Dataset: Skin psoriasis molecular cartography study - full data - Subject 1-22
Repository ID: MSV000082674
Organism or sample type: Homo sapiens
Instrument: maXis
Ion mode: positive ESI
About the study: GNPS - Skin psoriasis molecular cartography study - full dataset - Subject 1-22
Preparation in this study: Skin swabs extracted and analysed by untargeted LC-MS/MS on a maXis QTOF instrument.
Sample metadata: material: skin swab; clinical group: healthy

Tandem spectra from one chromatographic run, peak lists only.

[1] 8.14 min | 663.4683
111.0564 500
111.0778 401
117.0918 721
155.0140 541
155.0867 426
168.0729 426
211.0855 844
212.0907 377
214.0895 516
219.2086 458
227.1353 999
228.1427 368
265.1622 450
266.1505 491
321.2386 385
331.2575 393
335.2490 385
369.2302 672
388.2384 565
407.1973 524
409.2249 802
428.1848 541
455.3677 819
458.4140 844
478.3677 426
483.3669 401
497.3815 393
508.3716 508
511.3881 524
553.7779 409
626.4689 844
643.4741 712
643.5657 884
644.4637 385
645.4884 377
661.4473 401

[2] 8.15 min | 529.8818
89.0609 638
95.0849 333
97.0945 230
99.0802 246
101.1028 246
113.1298 218
115.0766 226
115.1146 464
117.0884 301
133.0826 789
154.0913 222
159.1123 218
173.1617 262
177.1133 999
192.1127 210
221.1396 317
227.1267 242
230.1380 258
233.1822 186
234.2041 349
273.1744 238
283.1675 202
289.1599 226
291.2613 254
298.6807 329
333.1957 218
359.3118 202
391.2016 230
472.3706 198
494.3938 234
504.2874 309
509.3854 198
512.3945 440
521.3690 507
522.3735 242
529.8802 369

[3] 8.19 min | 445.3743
97.0684 290
115.0670 223
117.0877 150
137.0780 217
160.1132 186
185.1307 128
191.0821 140
193.1154 153
249.2573 140
259.2392 122
260.1753 86
273.2631 98
285.1931 55
287.2442 128
295.2967 171
301.2092 101
330.2601 180
354.2198 101
359.2194 113
381.3486 131
382.3562 202
391.3218 119
392.3389 119
397.3487 140
399.3618 70
409.3346 70
410.3753 153
411.3639 116
415.2610 147
427.3584 999
428.3610 254
429.3534 226
429.8422 101
442.4585 116
443.3419 171
443.3961 101

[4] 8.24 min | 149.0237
148.0832 194
148.1151 137
149.0256 999
149.0834 140
149.1666 54

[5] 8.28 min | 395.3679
80.9469 126
95.0840 37
109.0942 150
113.1555 50
145.1037 131
159.1165 287
168.0279 94
173.1266 122
177.1643 57
191.1824 81
199.9676 131
213.1653 100
223.0730 67
229.1981 89
243.2066 83
245.2173 102
247.2472 102
273.0915 85
276.2777 83
289.2825 118
310.2599 81
339.3114 57
393.2454 83
393.3022 198
395.3627 999

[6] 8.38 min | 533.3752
98.0682 46
133.0853 57
151.0736 89
184.1134 57
206.0889 49
249.1127 53
279.1606 50
353.2695 42
387.2434 58
390.3440 49
451.9332 23
493.3578 41
495.3813 76
531.3561 56
533.3791 999

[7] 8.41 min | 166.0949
107.0488 37
124.0868 294
125.0680 12
125.0895 53
148.0853 45
166.0970 999

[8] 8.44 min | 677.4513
101.0983 375
124.0822 430
140.0766 409
141.0720 340
155.1048 409
161.1003 465
163.0124 388
169.1174 340
175.1246 673
187.0564 354
217.1389 298
234.1768 569
273.1844 354
292.2122 285
293.1747 278
323.0665 361
395.1982 569
418.3060 326
419.2438 264
421.2203 527
422.3405 333
457.3288 333
469.3583 333
492.3209 298
514.3104 409
587.3820 395
590.4130 326
637.4321 472
656.4430 354
657.4439 305
661.4835 264
674.4568 888
674.5195 326
675.4401 305
675.4827 999
675.5204 562

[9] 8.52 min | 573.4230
95.0457 142
107.0442 92
118.0797 62
161.1292 74
169.0266 97
171.1030 60
179.0701 126
211.1034 110
225.1035 60
227.1326 96
239.0784 124
267.1631 90
278.1782 62
279.1982 147
295.1818 74
296.1865 62
297.2765 76
317.1727 999
318.1728 273
319.1753 119
320.1861 101
354.3204 67
368.2716 83
382.3491 57
395.3691 69
397.3680 76
427.3592 60
441.2997 106
445.3751 90
495.0094 58
539.4459 129
540.4384 108
555.3904 103
556.4199 62
571.3993 138
571.4474 289

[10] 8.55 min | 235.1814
86.0929 32
175.0915 114
176.1191 20
190.0120 89
200.1981 109
218.1493 96
235.1824 999

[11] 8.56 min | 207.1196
137.0733 233
148.0806 178
149.0835 197
150.0602 171
165.1144 999
166.0975 294

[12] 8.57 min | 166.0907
124.0867 999
125.0233 111
125.0761 185
138.0939 120
149.0723 133

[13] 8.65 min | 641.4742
111.0846 73
117.0907 81
124.0909 88
147.0977 70
163.1079 69
168.0368 64
169.0375 57
173.1585 136
175.0345 91
177.1594 67
181.1262 67
189.0981 99
193.7686 57
211.0950 341
232.1223 96
249.1490 67
267.1372 67
275.1852 78
277.1860 89
284.8147 109
309.3336 80
327.2411 89
356.1495 104
359.2441 91
367.2440 57
396.0891 91
402.7794 72
412.3618 75
469.1496 72
483.4124 161
606.5598 110
621.4084 56
621.4374 56
638.4922 78
639.4887 115
641.4734 999

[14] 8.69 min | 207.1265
124.0901 43
125.0732 47
148.0833 33
152.0235 16
165.1112 316
166.0959 182
177.0619 54
178.1341 75
190.0973 50
207.1245 999

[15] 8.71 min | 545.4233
109.1031 167
123.9267 58
124.0841 185
137.1027 254
151.0054 162
159.1120 260
161.1349 101
214.0216 118
231.1569 153
244.1768 165
261.1356 130
262.1489 338
323.1553 141
329.1551 205
357.1884 84
385.3362 185
387.3556 139
418.9865 113
427.2480 64
429.3680 150
441.1753 69
479.4186 84
483.3766 124
484.3297 121
485.4087 107
502.2770 136
503.3580 69
507.0159 144
508.4495 92
509.3021 98
543.4454 64
545.4227 999

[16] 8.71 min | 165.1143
96.0634 163
124.0870 453
125.0809 102
138.0542 175
165.1137 999

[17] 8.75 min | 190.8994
107.0614 684
125.0659 903
130.0266 999
147.0406 616
151.0954 671
173.0331 930

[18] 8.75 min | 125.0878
124.0326 14
124.0872 999
125.0414 16
125.0885 153

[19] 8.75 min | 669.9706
81.0326 118
99.0794 105
115.0799 107
115.1072 196
142.9452 94
173.1133 129
173.1529 305
185.1295 90
205.0891 82
231.1974 164
243.1804 94
255.0945 92
279.1931 94
289.2443 102
291.2143 90
303.1855 117
311.2230 121
340.2372 182
369.2607 114
371.2443 143
389.2485 152
417.2292 126
455.3992 103
479.3607 122
542.3851 82
562.3950 87
651.5099 99
658.9781 114
666.9868 117
667.4905 287
669.9700 999

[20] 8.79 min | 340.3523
168.0414 94
195.0648 54
198.1723 96
209.1561 165
279.1949 44
281.1589 65
338.1251 71
340.3566 999

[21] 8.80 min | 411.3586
125.1319 194
137.1292 71
169.0398 102
177.1537 102
212.1104 109
241.0353 56
247.0771 72
252.1850 124
270.1319 62
358.2249 104
411.3604 999

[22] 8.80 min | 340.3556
220.8688 132
292.1192 221
301.0728 165
325.3126 112
340.3534 999

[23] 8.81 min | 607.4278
83.0616 87
97.0650 157
138.0957 121
151.0228 123
169.0371 116
175.1319 138
197.0787 65
199.1689 118
200.8936 101
214.1334 133
225.1090 135
259.2440 84
263.2337 111
287.8542 43
294.1337 106
295.1989 92
313.1971 145
314.3229 31
315.1844 109
329.1542 97
442.3476 94
473.4441 89
487.3127 159
587.2967 104
590.4420 77
593.3961 133
603.7520 48
604.5024 123
605.4319 171
605.4922 116
607.4257 999

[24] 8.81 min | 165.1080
124.0877 999
148.0939 113
149.0878 94

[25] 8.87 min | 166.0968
96.4036 14
124.0862 332
166.0958 999

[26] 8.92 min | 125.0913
93.0548 999
107.0626 851

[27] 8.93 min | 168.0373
126.0601 812
126.0771 999
150.0663 439
152.0018 900

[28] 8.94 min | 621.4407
161.9860 65
186.9702 67
227.9236 92
229.9144 104
229.9602 57
245.9416 117
246.9194 94
248.9821 72
267.9426 95
269.9308 177
274.9342 56
285.9482 56
287.9525 62
288.9314 85
289.9377 127
290.9229 135
329.9576 69
331.9483 102
332.9491 63
334.9316 64
351.9589 190
371.9655 79
391.9811 58
393.9698 81
394.9873 73
413.3823 57
413.9743 139
415.9689 86
433.3470 66
455.9922 112
476.0111 125
477.9962 96
540.0040 280
602.0168 90
619.4408 135
621.4484 999

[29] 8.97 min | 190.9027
87.0190 816
87.9771 999
172.9870 216
173.0605 366

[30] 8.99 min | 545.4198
115.0726 70
211.0585 116
233.1152 131
234.1116 121
263.1593 155
381.1262 99
412.2983 121
417.0356 155
417.1433 119
457.3011 99
509.4095 95
543.3892 102
545.4172 999

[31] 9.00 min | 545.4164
99.0444 71
181.0814 113
183.0697 79
189.0921 17
197.1306 76
211.0421 50
233.1135 424
240.1008 63
243.1154 61
251.1279 49
263.1608 238
271.1490 44
277.1120 104
290.1786 98
323.3214 39
337.1759 90
399.1955 63
448.4194 84
468.2640 54
473.2698 41
489.1887 88
497.4291 90
525.0294 54
527.4451 63
543.2580 50
543.4103 47
545.4135 999

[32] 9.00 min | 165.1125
124.0857 893
125.0712 202
165.1097 999

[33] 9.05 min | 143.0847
101.0699 696
131.9640 362
143.0809 999

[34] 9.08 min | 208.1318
103.0808 544
125.0685 552
130.0242 804
148.0860 999
150.0669 788
165.1161 268
166.0915 568
166.1129 398
168.0694 804

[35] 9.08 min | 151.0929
80.0496 999
133.0707 579

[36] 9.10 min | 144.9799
102.0752 76
103.9537 91
104.0271 98
104.0458 306
116.0783 21
121.9655 999
129.0279 65
131.9630 311
144.9812 822

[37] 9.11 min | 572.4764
101.0712 48
162.9070 36
164.9216 40
167.0917 41
261.1522 98
263.9853 29
267.2057 27
271.2017 27
284.8056 41
357.9345 22
369.3219 42
373.1616 32
405.1075 20
411.3589 999
412.3633 281
413.3702 117
537.5322 25
569.2486 23

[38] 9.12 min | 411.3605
109.1018 130
111.1125 201
197.1286 104
199.1473 89
306.8233 104
411.3589 999

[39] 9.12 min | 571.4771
117.0909 41
137.1329 28
162.9049 40
165.0507 44
191.0091 35
211.1449 56
226.1203 43
239.0668 53
240.1977 37
255.1031 34
261.1403 32
279.1262 44
282.8203 30
289.1723 28
308.1919 47
401.1692 29
403.9891 44
411.3621 999
412.3666 574
413.3744 120
414.9608 20
425.9901 36
436.8614 24
450.2312 39
454.3741 28
566.6418 26
569.3037 20

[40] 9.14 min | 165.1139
83.0579 139
124.0882 453
149.0700 141
165.1150 999
